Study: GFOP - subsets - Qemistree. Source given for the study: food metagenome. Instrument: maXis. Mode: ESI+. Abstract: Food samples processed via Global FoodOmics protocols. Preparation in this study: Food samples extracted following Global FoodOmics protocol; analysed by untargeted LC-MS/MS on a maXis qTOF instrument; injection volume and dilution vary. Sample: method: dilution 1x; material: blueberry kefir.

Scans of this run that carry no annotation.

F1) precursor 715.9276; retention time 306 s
Very strong: 365.203,478.288,205.102,292.137,688.431
Strong: 188.076,211.149,393.247,689.433,366.201,402.181,479.292,110.075,183.154
Medium: 159.098,216.103,251.155,393.746

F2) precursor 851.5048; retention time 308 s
Very strong: 437.210,169.136,409.215,338.140,231.175
Strong: 550.296,441.315,211.147,183.152,438.212
Medium: 607.318,324.235,86.099,197.132,551.299,615.877,410.218,735.919

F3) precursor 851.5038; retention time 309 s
Very strong: 437.210,169.135,338.140,409.215
Strong: 231.174,441.313,550.297,183.153,211.147,438.211
Medium: 607.318,341.185,86.098,197.131,324.234,551.300,410.215,339.142

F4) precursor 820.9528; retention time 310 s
Very strong: 341.188,244.133
Strong: 251.153,364.242
Medium: 342.189,120.084,395.236,278.156,234.127,365.243,147.076,252.159,367.239,227.107,245.139,488.257,377.228,235.128

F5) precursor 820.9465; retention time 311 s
Very strong: 341.186,244.133
Strong: 251.154,364.239,342.190,120.082
Medium: 147.078,252.158,166.062,365.244,278.156,211.147,296.165,223.160,526.277,395.236,234.129,488.267

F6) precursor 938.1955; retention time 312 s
Very strong: 475.229,583.333,326.172,227.105
Strong: 453.250,723.408,341.188,638.357,340.163,705.398,342.187,584.328,455.276,476.229,724.413,197.132
Medium: 296.197,472.299

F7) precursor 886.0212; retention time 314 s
Very strong: 507.251,283.132,408.181,311.128,169.136,231.172,197.131
Strong: 441.312,211.146,620.334,479.256,154.087,183.151,730.962,508.253,615.880,310.216,731.461

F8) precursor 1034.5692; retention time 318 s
Very strong: 475.225,583.326,326.174,227.105
Strong: 370.237,352.225,638.358,253.156,341.185,1032.625,249.127,455.269,584.340,340.165,271.167,639.359,342.182,199.109

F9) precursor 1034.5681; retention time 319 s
Very strong: 475.226,583.329,227.104,352.226,370.236,326.176
Strong: 271.168,253.157,638.355,455.265,243.174,296.198,342.189,225.162,584.335,409.250,197.130,341.183

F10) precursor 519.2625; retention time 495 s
Very strong: 519.261
Medium: 363.174,307.113,364.178,419.246
Weak: 308.110

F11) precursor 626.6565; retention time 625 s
Very strong: 623.033,624.035
Medium: 541.007,559.016,478.999,625.034
Weak: 622.030,190.903,540.010,416.974,560.018,394.970,542.014,352.961,477.001,477.984,287.950,351.951

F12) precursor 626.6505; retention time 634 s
Very strong: 623.032,624.032
Medium: 541.010,625.038,542.010,559.022,476.998
Weak: 622.035,190.904,540.008,456.979,414.975,455.980,394.973,351.959,477.988,413.975,393.972
